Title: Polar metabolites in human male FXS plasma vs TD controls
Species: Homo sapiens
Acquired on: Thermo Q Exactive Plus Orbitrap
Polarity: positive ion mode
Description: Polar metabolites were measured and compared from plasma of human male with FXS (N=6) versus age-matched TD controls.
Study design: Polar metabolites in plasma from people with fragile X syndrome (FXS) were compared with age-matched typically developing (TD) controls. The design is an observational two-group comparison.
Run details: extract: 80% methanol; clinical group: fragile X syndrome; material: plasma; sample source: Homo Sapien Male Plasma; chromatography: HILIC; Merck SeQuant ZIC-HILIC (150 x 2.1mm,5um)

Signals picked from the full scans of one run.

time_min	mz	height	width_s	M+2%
7.06	149.128	1.4e5	73	-
7.08	106.106	4.1e5	27	-
7.08	97.992	3.8e5	94	-
7.08	85.029	3.5e5	11	-
7.08	151.097	1.4e5	14	-
7.11	161.114	2.6e5	11	-
7.11	173.092	2.5e5	28	-
7.11	165.102	2.2e5	34	-
7.11	142.097	2.0e5	41	-
7.11	289.035	1.6e5	16	-
7.11	82.014	9.7e4	33	-
7.13	116.107	4.3e5	10	-
7.13	279.191	2.3e5	6	-
7.13	161.165	2.2e5	48	-
7.13	403.009	1.9e5	17	-
7.13	212.089	1.7e5	7	-
7.15	400.059	1.7e5	10	-
7.15	124.041	1.3e5	40	-
7.18	147.022	2.4e5	9	-
7.20	190.107	2.8e5	44	-
7.20	381.027	1.2e5	13	-
7.20	125.038	1.2e5	70	-
7.22	166.053	4.0e5	13	-
7.22	156.113	1.9e5	43	-
7.22	120.102	1.6e5	117	-
7.25	112.076	1.9e5	18	-
7.25	203.139	1.8e5	31	-
7.25	156.102	1.3e5	13	-
7.25	149.026	1.1e5	9	-
7.27	92.037	3.4e5	47	-
7.27	178.107	2.3e5	24	-
7.27	247.128	2.0e5	10	-
7.27	164.067	1.9e5	16	-
7.27	184.108	1.8e5	14	-
7.27	124.041	8.4e4	10	-
7.30	316.190	1.1e5	14	-
7.32	133.097	2.9e5	17	-
7.32	284.196	2.2e5	16	-
7.32	428.274	1.9e5	23	-
7.32	241.129	1.6e5	14	-
7.32	301.139	1.4e5	7	-
7.32	199.108	1.2e5	37	-
7.32	213.159	7.2e4	31	-
7.32	117.066	6.0e4	11	-
7.32	189.159	5.8e4	6	-
7.32	400.244	5.7e4	21	-
7.32	171.096	5.4e4	7	-
7.32	292.009	4.9e4	10	-
7.34	194.084	4.5e5	36	-
7.34	167.081	1.6e5	41	-
7.34	187.144	1.3e5	11	-
7.34	191.186	1.2e5	10	-
7.34	120.091	1.1e5	41	-
7.34	242.113	1.1e5	13	-
7.34	146.165	9.6e4	13	-
7.34	183.160	8.8e4	9	-
7.34	124.897	8.4e4	9	-
7.34	264.191	8.3e4	11	-
7.34	192.138	7.6e4	33	-
7.34	248.233	7.4e4	7	-
7.34	339.264	7.0e4	9	-
7.34	210.133	6.9e4	13	-
7.34	87.056	5.3e4	24	-
7.34	71.061	4.8e4	14	-
7.34	106.053	4.1e4	11	-
7.37	196.060	1.1e5	9	-
7.37	124.076	1.0e5	39	-
7.37	173.128	5.9e4	7	-
7.37	257.113	5.8e4	24	-
7.37	128.090	5.1e4	6	-
7.37	172.133	5.0e4	11	-
7.39	185.055	3.4e5	9	-
7.39	127.050	1.4e5	10	-
7.39	198.079	1.2e5	11	-
7.39	126.895	9.6e4	10	-
7.39	141.006	9.3e4	20	-
7.39	240.142	7.1e4	20	-
7.39	161.096	7.0e4	19	-
7.39	124.112	5.5e4	21	-
7.39	761.586	4.7e4	19	-
7.39	122.096	4.4e4	13	-
7.41	213.094	2.0e5	21	-
7.41	259.050	1.1e5	31	-
7.41	200.184	1.1e5	39	-
7.41	220.133	9.7e4	24	-
7.41	333.168	8.6e4	11	-
7.41	215.157	7.2e4	11	-
7.41	108.045	7.0e4	17	-
7.41	226.107	4.5e4	17	-
7.44	277.199	1.2e5	44	-
7.44	112.051	1.1e5	44	-
7.44	147.076	1.1e5	23	-
7.44	138.055	1.0e5	34	-
7.44	245.113	6.8e4	16	-
7.44	160.075	5.4e4	11	-
7.46	217.081	6.3e4	9	-
7.46	782.567	6.2e4	19	-
7.49	262.128	4.3e5	11	-
7.49	212.086	1.8e5	13	-
7.49	164.092	1.2e5	39	-
7.49	212.080	1.0e5	16	-
7.49	442.059	8.8e4	6	-
7.49	391.052	8.3e4	6	-
7.49	200.007	8.2e4	16	-
7.49	122.086	6.0e4	10	-
7.49	205.097	5.8e4	20	-
7.49	178.072	5.1e4	9	-
7.49	172.112	4.6e4	9	-
7.51	239.106	3.4e5	21	-
7.51	214.099	2.9e5	21	-
7.51	91.055	2.9e5	17	-
7.51	338.049	2.8e5	9	-
7.51	499.056	2.3e5	9	-
7.51	715.062	2.2e5	9	-
7.51	446.053	2.2e5	9	-
7.51	711.068	2.2e5	9	-
7.51	713.065	2.1e5	10	-
7.51	340.046	2.0e5	9	-
7.51	444.056	1.8e5	10	-
7.51	180.087	1.8e5	54	-
7.51	336.052	1.5e5	9	-
7.51	497.059	1.5e5	9	-
7.51	177.043	1.5e5	9	-
7.51	448.050	1.4e5	9	-
7.51	285.046	1.3e5	9	-
7.51	179.040	1.3e5	9	-
7.51	158.981	1.3e5	14	-
7.51	501.053	1.2e5	10	-
7.51	204.086	1.2e5	39	-
7.51	342.044	1.1e5	9	-
7.51	717.059	1.1e5	10	-
7.51	119.049	1.1e5	19	-
7.51	709.072	9.9e4	9	-
7.51	152.056	9.4e4	20	-
7.51	210.112	8.9e4	34	-
7.51	183.086	8.5e4	6	-
7.51	283.049	7.5e4	7	-
7.51	83.050	7.4e4	9	-
7.51	198.097	6.8e4	11	-
7.51	140.126	6.4e4	9	-
7.51	188.070	6.2e4	17	-
7.51	147.065	5.9e4	9	-
7.51	82.945	5.1e4	14	-
7.53	156.984	3.1e5	19	-
7.53	212.109	9.5e4	17	-
7.53	157.061	7.9e4	10	-
7.53	287.043	7.6e4	6	-
7.53	393.050	7.0e4	6	-
7.53	119.060	6.3e4	21	-
7.53	450.047	5.6e4	6	-
7.53	388.341	5.2e4	10	-
7.53	223.107	5.1e4	14	-
7.56	137.046	2.8e5	21	-
7.56	212.085	2.4e5	21	-
7.56	198.010	2.3e5	19	-
7.56	137.059	1.5e5	40	-
7.56	215.094	1.4e5	19	-
7.56	171.076	1.1e5	29	-
7.56	129.055	9.0e4	34	-
7.56	180.129	6.7e4	7	-
7.58	188.103	4.7e5	13	-
7.58	282.118	2.6e5	14	-
7.58	248.112	2.0e5	11	-
7.58	274.091	1.5e5	14	-
7.58	265.085	8.2e4	9	-
7.58	154.050	7.0e4	11	-
7.58	183.076	5.6e4	10	-
7.61	239.139	4.6e5	31	-
7.61	80.948	1.4e5	29	-
7.61	241.154	1.3e5	47	-
7.61	176.128	8.6e4	14	-
7.61	333.168	7.7e4	7	-
7.61	182.033	7.3e4	21	-
7.61	479.191	7.2e4	17	-
7.61	216.086	6.9e4	9	-
7.61	228.134	6.4e4	26	-
7.61	195.076	6.3e4	13	-
7.63	177.087	3.6e5	10	-
7.63	252.107	2.8e5	11	-
7.63	72.045	2.3e5	13	-
7.63	234.097	1.1e5	11	-
7.63	160.060	8.4e4	24	-
7.63	142.050	6.9e4	26	-
7.65	159.076	2.6e5	13	-
7.65	155.081	1.9e5	46	-
7.65	284.196	1.8e5	13	-
7.65	428.275	1.4e5	14	-
7.65	247.140	1.1e5	9	-
7.65	128.082	7.4e4	27	-
7.65	153.121	6.4e4	13	-
7.65	179.081	6.2e4	14	-
7.68	316.190	1.3e5	19	-
7.68	296.020	1.1e5	7	-
7.68	270.054	8.2e4	7	-
7.68	189.087	7.8e4	19	-
7.68	208.108	6.9e4	24	-
7.68	230.186	6.7e4	11	-
7.70	118.082	1.2e5	19	-
7.70	310.114	1.1e5	23	-
7.70	263.123	1.0e5	14	-
